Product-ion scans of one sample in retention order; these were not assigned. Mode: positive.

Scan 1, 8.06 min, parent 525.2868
- [140.9804, 11]
- [160.0028, 10]
- [160.0783, 9]
- [185.0164, 12]
- [188.9194, 13]
- [220.8654, 9]
- [232.8856, 15]
- [242.9324, 10]
- [257.8168, 9]
- [274.0859, 10]
- [285.1474, 9]
- [320.8294, 9]
- [331.2162, 9]
- [336.2492, 9]
- [342.8460, 9]
- [344.8179, 10]
- [350.8869, 11]
- [364.3438, 10]
- [367.9267, 12]
- [387.0933, 10]
- [402.3087, 10]
- [420.0593, 9]
- [425.7331, 9]
- [431.9282, 10]
- [432.9533, 10]
- [441.1177, 10]
- [441.7914, 10]
- [525.2891, 100]

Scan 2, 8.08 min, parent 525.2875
- [135.1178, 11]
- [137.9701, 11]
- [172.0971, 10]
- [184.0066, 11]
- [248.9000, 11]
- [272.0100, 11]
- [272.8529, 11]
- [294.9102, 10]
- [296.9927, 10]
- [311.1654, 12]
- [317.8846, 11]
- [327.1840, 10]
- [338.8443, 19]
- [348.9348, 14]
- [355.1333, 10]
- [357.9446, 14]
- [358.8440, 11]
- [366.1749, 11]
- [371.8146, 11]
- [377.1345, 10]
- [422.3480, 12]
- [439.8966, 10]
- [441.1276, 14]
- [465.0913, 11]
- [483.1262, 10]
- [503.9868, 10]
- [517.2372, 11]
- [525.2892, 100]

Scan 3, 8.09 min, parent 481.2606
- [153.9857, 8]
- [158.9291, 8]
- [172.0980, 15]
- [174.9048, 14]
- [211.1924, 8]
- [229.0746, 9]
- [275.9484, 8]
- [293.8427, 8]
- [301.0246, 8]
- [303.8281, 8]
- [310.7973, 9]
- [318.0051, 10]
- [339.3254, 8]
- [342.7614, 9]
- [343.8589, 9]
- [352.8311, 9]
- [354.9610, 8]
- [355.3619, 8]
- [382.9900, 8]
- [392.1667, 9]
- [405.0125, 8]
- [413.9381, 9]
- [415.2738, 9]
- [417.1352, 9]
- [443.1855, 9]
- [447.6980, 9]
- [447.8284, 10]
- [481.2615, 100]

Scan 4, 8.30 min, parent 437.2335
- [159.9701, 12]
- [184.0173, 11]
- [186.9203, 17]
- [204.0834, 12]
- [208.9021, 12]
- [209.8829, 12]
- [219.9092, 11]
- [234.9650, 12]
- [239.0597, 12]
- [283.2942, 12]
- [292.8927, 11]
- [307.2157, 12]
- [316.8788, 14]
- [318.3135, 12]
- [320.8147, 12]
- [321.8734, 13]
- [337.8403, 13]
- [340.3587, 11]
- [344.8253, 12]
- [345.8522, 13]
- [346.3181, 11]
- [378.8001, 13]
- [380.4034, 13]
- [395.3498, 11]
- [395.9349, 13]
- [411.1965, 11]
- [415.1360, 12]
- [437.2361, 100]

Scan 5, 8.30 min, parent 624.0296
- [393.9691, 5]
- [413.9752, 3]
- [415.9689, 2]
- [455.9864, 3]
- [475.9908, 4]
- [477.9874, 6]
- [540.0041, 11]
- [541.0056, 2]
- [558.0167, 5]
- [622.0289, 100]

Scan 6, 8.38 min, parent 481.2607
- [120.0822, 24]
- [133.0325, 12]
- [138.0705, 15]
- [140.1454, 13]
- [151.1205, 12]
- [172.0950, 15]
- [174.1729, 12]
- [223.0955, 13]
- [230.8874, 21]
- [232.9303, 14]
- [241.2592, 14]
- [254.1508, 13]
- [277.0061, 19]
- [292.8315, 13]
- [308.7856, 13]
- [313.1990, 17]
- [360.7406, 13]
- [392.0132, 16]
- [393.7586, 12]
- [394.1492, 13]
- [395.2273, 13]
- [410.3103, 16]
- [414.9296, 17]
- [415.1685, 14]
- [418.4028, 16]
- [418.9397, 13]
- [429.1442, 13]
- [481.2605, 100]

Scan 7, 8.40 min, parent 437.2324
- [143.9955, 12]
- [145.0613, 13]
- [153.1039, 13]
- [155.9778, 12]
- [156.8888, 16]
- [172.0970, 12]
- [176.1619, 12]
- [188.9177, 17]
- [188.9660, 13]
- [204.0380, 14]
- [214.9150, 20]
- [232.9282, 21]
- [235.1451, 13]
- [236.9255, 13]
- [315.0240, 12]
- [317.0984, 12]
- [323.2410, 15]
- [331.8787, 13]
- [340.3846, 13]
- [344.9731, 14]
- [348.1927, 16]
- [349.1392, 12]
- [355.1522, 12]
- [358.3586, 13]
- [393.1436, 13]
- [396.9267, 13]
- [414.7637, 13]
- [437.2367, 100]

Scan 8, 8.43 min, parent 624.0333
- [289.9428, 2]
- [331.9538, 3]
- [393.9703, 4]
- [413.9743, 2]
- [415.9706, 2]
- [475.9910, 4]
- [477.9874, 8]
- [540.0064, 13]
- [558.0133, 4]
- [622.0287, 100]
- [624.0357, 3]

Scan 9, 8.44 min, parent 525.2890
- [101.0580, 8]
- [110.0771, 9]
- [129.1024, 8]
- [146.9034, 10]
- [207.1504, 10]
- [217.0387, 9]
- [246.0530, 8]
- [257.1415, 9]
- [266.9684, 8]
- [318.9664, 9]
- [323.2337, 9]
- [336.9312, 8]
- [346.2294, 8]
- [371.9718, 8]
- [380.8417, 8]
- [392.1155, 8]
- [399.7650, 9]
- [405.2806, 8]
- [407.8658, 8]
- [416.3073, 11]
- [442.2093, 9]
- [443.7238, 8]
- [474.0680, 8]
- [480.8874, 9]
- [487.3166, 9]
- [495.7516, 8]
- [516.7626, 9]
- [525.2891, 100]

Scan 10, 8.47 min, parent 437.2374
- [113.9607, 11]
- [138.9993, 11]
- [144.9295, 12]
- [146.9057, 11]
- [150.0545, 12]
- [158.0775, 11]
- [170.0292, 14]
- [189.0779, 11]
- [229.0850, 14]
- [251.1585, 13]
- [259.0670, 12]
- [266.1699, 12]
- [281.9006, 11]
- [300.9762, 12]
- [306.2582, 11]
- [319.1652, 13]
- [320.9646, 13]
- [329.0887, 13]
- [339.8197, 11]
- [344.1353, 15]
- [349.9565, 11]
- [354.8448, 12]
- [375.8808, 12]
- [376.1930, 11]
- [389.1256, 12]
- [394.0306, 13]
- [400.8188, 11]
- [437.2362, 100]

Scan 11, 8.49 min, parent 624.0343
- [331.9514, 3]
- [393.9704, 4]
- [413.9770, 3]
- [415.9698, 3]
- [455.9891, 2]
- [475.9951, 5]
- [477.9876, 8]
- [540.0060, 13]
- [541.0073, 2]
- [558.0173, 5]
- [622.0285, 100]
- [624.0344, 2]

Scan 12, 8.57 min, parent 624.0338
- [331.9540, 3]
- [393.9720, 4]
- [413.9738, 2]
- [415.9728, 3]
- [455.9890, 3]
- [475.9918, 3]
- [477.9892, 5]
- [540.0057, 16]
- [558.0154, 4]
- [622.0291, 100]
- [624.0333, 2]

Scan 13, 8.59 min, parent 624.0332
- [331.9563, 2]
- [393.9710, 4]
- [413.9766, 2]
- [415.9700, 2]
- [455.9898, 3]
- [475.9918, 3]
- [477.9888, 6]
- [540.0063, 12]
- [558.0151, 4]
- [622.0290, 100]
- [624.0345, 3]

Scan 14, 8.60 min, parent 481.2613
- [110.0688, 18]
- [123.0718, 9]
- [193.0869, 12]
- [207.9207, 10]
- [214.0155, 12]
- [216.9043, 10]
- [220.9304, 9]
- [254.0969, 18]
- [264.8776, 11]
- [270.9554, 12]
- [282.0743, 9]
- [299.8945, 11]
- [313.2060, 13]
- [321.0965, 10]
- [327.1840, 10]
- [327.9251, 9]
- [336.8217, 11]
- [338.9447, 10]
- [339.9701, 10]
- [348.3446, 10]
- [356.7197, 10]
- [370.9297, 10]
- [384.9882, 10]
- [393.9874, 12]
- [396.4731, 10]
- [402.3048, 10]
- [421.1233, 11]
- [481.2625, 100]

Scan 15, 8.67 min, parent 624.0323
- [393.9719, 5]
- [413.9735, 3]
- [415.9743, 2]
- [455.9852, 2]
- [475.9959, 3]
- [477.9900, 7]
- [540.0037, 11]
- [541.0050, 2]
- [558.0157, 5]
- [622.0295, 100]
- [624.0323, 3]

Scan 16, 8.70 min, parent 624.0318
- [331.9528, 3]
- [393.9722, 4]
- [413.9776, 2]
- [415.9712, 2]
- [455.9848, 4]
- [475.9939, 2]
- [477.9888, 6]
- [540.0054, 13]
- [541.0087, 2]
- [558.0134, 4]
- [622.0291, 100]
- [624.0295, 3]

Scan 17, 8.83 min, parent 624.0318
- [393.9688, 3]
- [413.9763, 3]
- [415.9707, 3]
- [455.9866, 3]
- [475.9937, 2]
- [477.9879, 7]
- [540.0062, 15]
- [541.0101, 2]
- [558.0156, 5]
- [622.0289, 100]
- [624.0375, 3]

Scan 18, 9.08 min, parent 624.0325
- [331.9534, 3]
- [393.9710, 4]
- [413.9767, 2]
- [415.9716, 3]
- [455.9854, 4]
- [475.9945, 4]
- [477.9883, 7]
- [540.0052, 12]
- [541.0059, 3]
- [558.0165, 4]
- [622.0296, 100]
- [624.0333, 4]

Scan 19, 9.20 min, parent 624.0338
- [331.9533, 2]
- [393.9705, 4]
- [413.9760, 3]
- [455.9871, 3]
- [475.9910, 4]
- [477.9867, 7]
- [540.0049, 11]
- [541.0109, 2]
- [558.0162, 4]
- [622.0285, 100]
- [624.0342, 3]

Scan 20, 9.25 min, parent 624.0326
- [393.9695, 2]
- [415.9708, 2]
- [455.9856, 3]
- [475.9944, 3]
- [477.9879, 5]
- [540.0051, 12]
- [541.0076, 2]
- [558.0172, 5]
- [622.0291, 100]
- [624.0323, 3]

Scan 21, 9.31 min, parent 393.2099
- [100.1329, 4]
- [130.0822, 5]
- [139.0228, 4]
- [149.0223, 7]
- [151.0423, 4]
- [163.0420, 6]
- [167.0281, 4]
- [172.8636, 5]
- [179.0401, 4]
- [200.0203, 4]
- [242.0966, 6]
- [257.0692, 5]
- [263.8434, 7]
- [267.0821, 6]
- [267.1081, 5]
- [273.9148, 5]
- [283.3444, 4]
- [285.0916, 9]
- [288.9320, 8]
- [300.0528, 4]
- [307.0799, 5]
- [309.1480, 8]
- [311.1721, 8]
- [327.1636, 6]
- [329.1759, 10]
- [347.1829, 7]
- [348.9645, 5]
- [393.2082, 100]

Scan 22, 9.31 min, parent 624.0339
- [331.9525, 4]
- [393.9686, 4]
- [413.9737, 4]
- [415.9731, 3]
- [455.9853, 3]
- [475.9968, 5]
- [477.9900, 7]
- [540.0059, 14]
- [558.0155, 5]
- [622.0295, 100]
- [624.0361, 3]

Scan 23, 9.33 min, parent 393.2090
- [119.0519, 6]
- [128.0407, 5]
- [129.0690, 5]
- [140.0771, 5]
- [149.0219, 8]
- [195.0252, 6]
- [225.1130, 5]
- [227.1037, 5]
- [230.0127, 5]
- [241.1357, 6]
- [253.8846, 5]
- [259.0927, 5]
- [267.0723, 6]
- [282.9262, 5]
- [285.0888, 5]
- [296.8728, 6]
- [297.9012, 5]
- [307.1374, 6]
- [308.3526, 5]
- [308.9806, 5]
- [311.1662, 10]
- [327.1685, 11]
- [329.0730, 5]
- [329.1795, 7]
- [346.2035, 5]
- [347.0880, 5]
- [347.1904, 7]
- [393.2087, 100]

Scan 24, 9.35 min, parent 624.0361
- [331.9541, 4]
- [393.9706, 3]
- [413.9782, 2]
- [455.9881, 4]
- [475.9904, 3]
- [477.9876, 5]
- [540.0047, 14]
- [541.0075, 2]
- [558.0157, 6]
- [622.0295, 100]
- [624.0359, 3]

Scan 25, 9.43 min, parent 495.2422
- [100.0812, 10]
- [129.1097, 12]
- [155.0804, 11]
- [157.1418, 14]
- [235.0901, 11]
- [235.1237, 12]
- [245.0376, 10]
- [254.0969, 14]
- [255.0928, 11]
- [264.0081, 12]
- [266.1214, 11]
- [268.9664, 15]
- [286.0814, 11]
- [302.2571, 11]
- [315.0768, 10]
- [337.7308, 12]
- [363.2292, 11]
- [363.4034, 11]
- [374.7796, 11]
- [380.3958, 12]
- [402.7036, 13]
- [437.2350, 15]
- [454.7241, 11]
- [465.1728, 11]
- [474.7305, 12]
- [479.2194, 11]
- [490.6617, 12]
- [495.2395, 100]

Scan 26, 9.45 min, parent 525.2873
- [113.0818, 4]
- [158.9310, 4]
- [165.0687, 4]
- [173.0999, 5]
- [199.0713, 4]
- [209.1465, 6]
- [231.1447, 4]
- [243.9778, 4]
- [249.9693, 4]
- [267.9242, 4]
- [274.0070, 4]
- [306.9441, 5]
- [309.8695, 4]
- [336.3660, 4]
- [337.1101, 4]
- [350.9950, 4]
- [382.0920, 4]
- [385.2536, 4]
- [399.9361, 4]
- [404.7127, 4]
- [412.9843, 4]
- [429.0043, 4]
- [433.9095, 4]
- [435.2314, 4]
- [456.5275, 4]
- [488.2958, 4]
- [514.4383, 4]
- [525.2878, 100]

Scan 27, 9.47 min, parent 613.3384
- [107.0862, 9]
- [123.0806, 11]
- [169.1026, 9]
- [172.0970, 13]
- [210.1221, 8]
- [223.0094, 8]
- [231.1326, 10]
- [244.1579, 8]
- [261.8679, 9]
- [275.1466, 8]
- [285.1676, 8]
- [311.0287, 8]
- [322.8408, 9]
- [343.0265, 8]
- [353.1956, 8]
- [396.7701, 8]
- [397.0631, 8]
- [401.0099, 8]
- [439.8466, 8]
- [462.2302, 8]
- [466.2023, 10]
- [509.6971, 8]
- [552.2361, 8]
- [566.2773, 9]
- [573.5093, 8]
- [598.0344, 8]
- [611.2435, 8]
- [613.3398, 100]

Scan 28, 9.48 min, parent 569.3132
- [100.0752, 7]
- [101.0580, 7]
- [102.0536, 8]
- [227.0798, 7]
- [263.0594, 7]
- [317.9662, 7]
- [332.8752, 7]
- [335.0548, 7]
- [348.8717, 7]
- [365.0917, 7]
- [369.3389, 7]
- [407.9189, 8]
- [417.0216, 7]
- [434.0544, 7]
- [440.8936, 9]
- [449.0660, 6]
- [452.7848, 7]
- [458.1300, 7]
- [461.9330, 8]
- [481.2974, 7]
- [483.4322, 8]
- [487.2421, 8]
- [498.7526, 6]
- [508.5131, 7]
- [525.4660, 8]
- [540.8000, 7]
- [567.3073, 7]
- [569.3132, 100]

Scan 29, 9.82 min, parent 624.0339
- [331.9515, 2]
- [393.9694, 2]
- [413.9772, 2]
- [415.9736, 2]
- [455.9892, 3]
- [475.9922, 4]
- [477.9885, 7]
- [540.0053, 13]
- [541.0046, 3]
- [558.0136, 5]
- [622.0284, 100]
- [624.0386, 5]

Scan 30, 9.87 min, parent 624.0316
- [393.9665, 5]
- [415.9715, 2]
- [455.9866, 4]
- [475.9902, 5]
- [477.9881, 8]
- [540.0045, 15]
- [558.0168, 7]
- [622.0295, 100]
- [624.0359, 4]

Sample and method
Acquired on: maXis
Study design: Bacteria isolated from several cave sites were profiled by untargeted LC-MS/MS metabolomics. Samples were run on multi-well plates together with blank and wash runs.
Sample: run type: blank
Title: Cave Bacteria Metabolic Profiling
